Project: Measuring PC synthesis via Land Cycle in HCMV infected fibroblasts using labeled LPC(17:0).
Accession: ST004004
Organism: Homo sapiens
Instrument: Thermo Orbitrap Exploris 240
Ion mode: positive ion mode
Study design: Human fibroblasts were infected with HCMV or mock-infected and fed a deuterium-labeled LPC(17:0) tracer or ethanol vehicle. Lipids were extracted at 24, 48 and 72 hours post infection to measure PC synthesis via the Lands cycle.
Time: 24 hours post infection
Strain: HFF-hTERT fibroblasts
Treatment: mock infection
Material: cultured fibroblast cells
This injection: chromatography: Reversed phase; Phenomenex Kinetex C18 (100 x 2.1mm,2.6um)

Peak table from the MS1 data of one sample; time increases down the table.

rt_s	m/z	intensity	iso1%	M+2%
268	550.291	1.8e5	43	-
268	555.291	1.8e5	-	-
268	576.270	1.6e5	-	-
268	337.156	1.6e5	21	-
268	387.290	1.3e5	-	-
268	598.251	9.9e4	-	-
268	572.272	9.2e4	-	-
268	399.358	9.2e4	26	-
268	356.352	6.4e4	-	-
268	601.471	5.6e4	-	-
268	400.342	1.8e5	22	-
268	416.295	1.6e5	37	-
268	570.355	1.3e5	-	-
269	595.873	5.6e4	-	-
270	518.288	7.0e4	-	-
271	512.416	1.9e5	-	-
271	580.361	1.6e5	-	-
271	296.295	1.2e5	-	-
271	711.408	9.6e4	-	-
271	573.358	7.8e4	79	-
271	536.335	1.6e5	42	-
271	402.394	1.4e5	33	-
271	328.321	7.1e4	-	-
272	706.453	3.8e5	54	11
272	346.332	9.1e4	29	-
272	551.345	6.1e4	81	-
273	468.389	1.3e5	29	-
273	494.288	9.7e4	35	-
274	424.363	1.4e5	-	-
274	598.351	1.3e5	46	-
275	556.303	2.6e5	33	-
275	471.214	6.3e4	-	-
276	498.346	1.7e5	-	-
276	454.293	1.7e5	32	-
276	690.457	1.5e5	39	-
276	325.235	1.5e5	21	-
276	285.242	1.2e5	-	-
276	581.364	8.0e4	-	-
276	519.325	6.9e4	-	-
276	695.413	6.8e4	-	-
276	286.310	6.3e4	-	-
276	507.319	6.1e4	-	-
276	600.267	5.9e4	-	-
276	444.332	2.1e5	29	-
276	380.337	9.0e4	-	-
276	696.445	5.8e4	-	-
276	624.387	5.6e4	-	-
277	481.312	2.4e5	19	-
277	426.358	2.1e5	25	-
277	363.311	9.2e4	-	-
277	415.284	5.8e4	-	-
278	251.047	6.6e5	15	-
278	343.212	3.5e5	22	-
278	546.355	3.5e5	34	11
278	544.337	2.3e5	34	-
278	501.371	1.9e5	32	-
278	578.286	1.1e5	-	-
278	996.604	6.2e4	-	-
278	524.335	6.5e5	31	6
278	502.291	5.9e5	31	-
278	648.423	4.4e5	41	-
278	524.273	3.2e5	28	-
278	365.193	2.9e5	18	-
278	594.377	2.5e5	-	-
278	336.326	1.7e5	26	-
278	269.138	1.5e5	22	-
278	281.247	9.3e4	-	-
278	476.275	8.9e4	33	-
278	213.076	7.8e4	-	-
278	464.292	6.8e4	-	-
278	952.579	6.5e4	87	-
278	616.463	6.2e4	-	-
278	528.410	6.0e4	-	-
279	608.392	6.6e5	31	7
279	358.368	6.3e5	-	-
279	339.289	4.7e5	23	-
279	527.387	3.6e5	32	-
279	363.289	1.9e5	30	-
279	319.284	1.7e5	-	-
279	908.552	7.8e4	79	-
279	586.243	7.8e4	-	-
280	504.309	5.7e5	29	-
280	241.068	2.3e5	19	-
280	548.273	1.7e5	-	-
280	518.255	5.7e4	-	-
280	443.421	5.9e4	-	-
281	606.376	1.1e5	29	-
281	864.526	7.6e4	67	-
281	341.305	1.7e5	-	-
281	359.371	1.6e5	-	-
281	658.510	6.3e4	-	-
281	554.324	5.6e4	-	-
282	583.324	4.4e5	30	9
282	623.317	2.8e5	-	-
282	295.224	5.8e4	-	-
283	275.258	1.9e5	-	-
283	601.335	1.9e5	40	-
283	645.299	9.9e4	-	-
283	213.037	7.3e4	-	-
283	630.479	6.4e4	-	-
283	414.358	5.6e5	24	-
283	820.500	6.7e4	-	-
283	572.371	5.9e4	-	-
284	253.214	5.6e4	-	-
285	303.232	2.2e5	24	-
285	624.320	1.0e5	-	-
285	242.248	8.6e4	-	-
285	776.474	6.3e4	-	-
285	552.306	1.1e5	30	-
285	614.484	8.1e4	-	-
286	620.392	2.2e5	40	-
286	574.350	2.1e5	33	-
286	652.418	1.0e5	-	-
286	352.321	1.0e5	-	-
286	289.252	8.8e4	-	-
286	312.363	7.9e4	-	-
286	634.408	3.7e5	-	-
286	532.303	2.6e5	35	-
286	530.324	2.4e5	34	-
286	552.267	1.5e5	-	-
286	554.286	1.4e5	34	-
286	906.259	6.1e4	-	-
286	447.347	5.9e4	-	-
287	550.350	7.9e5	29	-
287	530.286	2.4e5	-	-
287	314.342	1.0e5	27	-
287	389.305	8.5e4	-	-
287	576.267	8.5e4	-	-
287	574.288	6.0e4	-	-
287	732.447	5.7e4	-	-
288	508.303	4.5e5	26	-
288	288.922	1.3e5	-	-
288	372.290	8.2e4	-	-
289	540.306	9.7e4	-	-
290	636.424	4.7e5	37	8
290	430.389	3.9e5	29	-
290	367.284	2.3e5	-	-
290	526.431	1.5e5	-	-
290	635.411	1.4e5	-	-
290	667.470	1.2e5	48	-
290	325.159	9.6e4	-	-
290	688.418	8.7e4	-	-
290	377.305	8.5e4	-	-
290	269.248	8.1e4	-	-
290	666.434	3.3e5	40	-
290	355.070	2.6e5	34	-
290	518.323	2.1e5	-	-
291	662.439	7.3e5	-	-
291	599.408	1.0e5	55	-
291	614.427	8.5e4	-	-
291	312.290	7.2e4	-	-
291	498.400	6.4e4	-	-
291	258.270	6.1e4	-	-
291	329.269	6.0e4	-	-
291	804.605	6.0e4	-	-
291	548.371	1.8e5	32	-
291	586.452	6.6e4	-	-
291	646.408	5.9e4	-	-
292	400.379	2.7e5	38	-
292	506.324	9.7e4	-	-
292	399.326	8.5e4	-	-
292	600.366	6.7e4	-	-
292	548.296	5.8e4	-	-
293	663.442	3.0e5	-	-
293	613.423	3.0e5	-	-
293	355.283	3.4e5	21	-
293	280.263	2.5e5	-	-
293	599.339	2.4e5	34	-
293	279.232	1.5e5	-	-
293	494.324	1.1e5	-	-
293	462.147	1.0e5	-	-
293	541.383	9.8e4	-	-
293	735.314	8.7e4	-	-
293	673.343	7.3e4	-	-
293	542.426	7.3e4	-	-
293	679.438	6.6e4	-	-
293	470.314	5.8e4	-	-
294	490.291	4.8e5	27	-
294	627.439	3.4e5	44	-
294	622.408	3.4e5	-	-
294	698.460	2.9e5	46	-
294	473.340	2.7e5	-	-
294	350.327	1.4e5	-	-
294	372.347	1.3e5	-	-
294	526.315	1.3e5	50	-
294	538.351	1.1e5	48	-
294	482.405	1.1e5	-	-
294	495.322	1.1e5	-	-
294	638.403	1.1e5	-	-
294	760.578	1.0e5	-	-
294	438.379	9.5e4	-	-
294	613.182	8.9e4	-	-
294	622.347	8.1e4	-	-
294	289.274	7.8e4	-	-
294	595.327	7.8e4	-	-
294	655.438	7.1e4	-	-
294	586.504	6.6e4	-	-
294	403.306	6.6e4	-	-
294	531.272	6.2e4	-	-
294	315.289	6.0e4	-	-
295	420.332	5.4e5	21	-
295	344.316	5.0e5	-	-
295	605.356	3.8e5	32	-
295	558.319	2.0e5	-	-
295	438.298	1.7e5	28	-
295	672.422	1.4e5	-	-
295	536.362	1.3e5	-	-
295	498.380	1.3e5	-	-
295	762.219	1.1e5	-	-
295	299.258	1.0e5	-	-
295	570.457	9.7e4	-	-
295	453.225	9.4e4	-	-
295	678.434	8.9e4	-	-
295	550.217	8.0e4	-	-
295	667.326	7.3e4	-	-
295	273.221	6.7e4	-	-
295	460.280	6.4e4	-	-
295	285.010	5.6e4	-	-
295	512.272	2.6e5	33	-
295	500.394	1.5e5	43	-
295	621.321	1.1e5	-	-
295	284.266	9.0e4	-	-
295	661.427	7.2e4	-	-
295	394.353	6.7e4	-	-
295	281.267	6.7e4	-	-
295	479.320	6.1e4	-	-
295	274.274	6.1e4	-	-
295	669.453	5.9e4	-	-
295	485.273	5.6e4	-	-
296	469.312	2.5e5	-	-
296	497.375	2.1e5	-	-
296	327.289	1.4e5	-	-
296	553.343	7.5e4	-	-
296	546.319	6.9e4	-	-
296	559.351	5.5e4	-	-
297	482.361	2.0e5	35	-
297	345.319	1.0e5	-	-
297	556.398	9.8e4	-	-
297	704.448	8.3e4	-	-
297	594.413	7.0e4	-	-
297	672.525	1.5e5	-	-
297	660.423	1.4e5	-	-
297	477.264	1.3e5	-	-
297	333.300	1.2e5	-	-
297	716.552	1.1e5	-	-
297	255.232	9.1e4	-	-
297	661.491	8.9e4	-	-
297	664.419	7.3e4	-	-
297	640.418	6.5e4	-	-
297	300.290	6.2e4	-	-
297	746.484	5.9e4	-	-
297	531.408	5.6e4	-	-
298	283.263	3.8e5	-	-
298	237.221	1.4e5	-	-
298	570.473	1.2e5	-	-
298	271.206	8.8e4	-	-
298	480.345	8.3e4	-	-
298	543.382	8.1e4	-	-
298	409.162	5.6e4	-	-
298	390.314	2.8e5	-	-
298	724.476	2.3e5	43	-
298	378.270	1.3e5	-	-
298	641.455	1.1e5	-	-
298	343.169	9.3e4	-	-
298	219.211	8.0e4	-	-
298	351.251	5.6e4	-	-
299	268.264	1.4e5	-	-
299	392.311	1.1e5	-	-
299	372.311	1.0e5	-	-
299	354.337	8.1e4	-	-
299	629.503	6.7e4	-	-
299	401.342	5.9e4	-	-
300	245.226	8.5e4	-	-
300	356.352	6.1e4	-	-
300	308.256	5.6e4	-	-
300	377.266	4.5e5	-	-
300	263.237	2.2e5	29	-
300	464.313	1.2e5	-	-
300	428.373	1.1e5	-	-
301	628.499	1.4e5	-	-
301	337.274	1.1e5	-	-
301	411.308	5.7e4	-	-
302	259.242	4.2e5	18	-
302	584.473	1.8e5	-	-
302	406.368	1.1e5	43	-
302	645.466	9.2e4	-	-
302	327.230	7.3e4	-	-
302	381.298	2.2e5	21	-
302	654.434	1.9e5	-	-
302	536.372	1.6e5	-	-
302	287.237	1.5e5	-	-
302	475.297	9.2e4	-	-
302	493.408	7.4e4	-	-
302	695.392	6.6e4	-	-
302	606.413	6.3e4	-	-
303	679.418	3.8e5	37	11
303	758.557	2.7e5	59	20
303	653.455	1.6e5	55	-
303	545.310	8.9e4	-	-
303	681.486	8.6e4	50	-
303	297.279	6.1e4	-	-
303	700.458	2.6e5	53	-
303	695.469	1.1e5	-	-
303	324.326	9.6e4	-	-
303	560.504	9.4e4	-	-
304	533.502	2.3e5	43	-
304	540.447	1.9e5	41	-
304	427.389	1.4e5	-	-
304	623.453	1.4e5	-	-
304	418.295	1.1e5	-	-
304	673.481	1.1e5	-	-
304	574.387	1.0e5	43	-
304	601.941	8.6e4	-	-
304	585.476	7.0e4	-	-
304	702.398	6.5e4	-	-
304	267.230	5.8e4	-	-
305	554.322	1.9e5	44	-
305	391.321	1.3e5	39	-
305	576.304	1.2e5	-	-
305	685.481	8.5e4	-	-
305	340.216	7.4e4	-	-
305	254.248	7.0e4	-	-
305	698.437	5.7e4	-	-
305	532.339	4.8e5	36	-
305	694.465	2.7e5	-	-
305	668.450	1.6e5	50	-
305	655.470	1.2e5	44	-
305	659.287	1.1e5	-	-
305	434.339	6.1e4	-	-
305	520.340	5.8e4	-	-
305	498.400	5.5e4	-	-
306	637.305	6.4e5	39	-
306	654.332	4.4e5	39	-
306	508.376	2.6e5	38	-
306	601.440	2.0e5	-	-
306	579.426	1.8e5	67	-
306	738.426	1.8e5	-	-
306	674.439	1.4e5	43	-
306	739.429	1.4e5	-	-
306	314.305	1.2e5	-	-
306	692.450	1.2e5	-	-
306	353.341	7.5e4	-	-
306	623.955	7.5e4	-	-
306	688.455	7.5e4	-	-
306	713.480	7.0e4	-	-
306	259.274	6.0e4	-	-
307	374.363	3.2e5	29	-
307	277.180	8.4e4	-	-
307	513.415	5.9e4	-	-
307	370.303	2.1e5	-	-
307	496.421	2.0e5	-	-
307	717.507	1.8e5	43	-
307	323.256	1.0e5	-	-
307	714.536	7.4e4	-	-
307	384.384	5.9e4	-	-
307	550.351	5.8e4	-	-
307	550.217	5.8e4	-	-
308	376.319	2.3e5	-	-
308	557.413	1.3e5	71	-
308	726.492	1.0e5	-	-
308	319.299	9.7e4	-	-
308	348.274	7.4e4	-	-
308	335.221	7.3e4	-	-
308	313.237	6.9e4	-	-
309	535.397	6.9e5	35	-
309	504.306	5.8e5	25	-
309	354.337	5.1e5	23	-
309	336.326	4.1e5	33	-
309	455.457	3.0e5	21	-
309	326.305	2.7e5	24	-
309	526.288	2.7e5	27	-
309	251.047	2.4e5	-	-
309	623.411	1.4e5	-	-
309	712.476	1.3e5	-	-
309	452.394	1.1e5	31	-
309	580.493	1.1e5	39	-
309	535.902	9.6e4	-	-
309	438.379	8.4e4	-	-
309	539.551	8.2e4	-	-
309	580.361	8.2e4	-	-
309	367.321	7.8e4	-	-
309	391.203	7.8e4	-	-
309	730.568	7.2e4	-	-
309	212.201	5.8e4	-	-
309	670.510	5.6e4	-	-
309	614.535	7.6e5	38	8
309	368.139	2.6e5	27	-
309	526.377	1.6e5	-	-
309	600.520	1.4e5	49	-
309	508.340	1.4e5	36	-
309	572.489	1.0e5	-	-
309	452.313	8.8e4	-	-
309	547.356	6.9e4	-	-
309	492.324	5.9e4	-	-
310	664.455	7.8e5	39	12
310	513.387	8.6e4	50	-
310	604.299	5.5e4	-	-
311	529.402	4.1e5	-	-
311	239.237	1.6e5	-	-
311	454.329	9.7e4	34	-
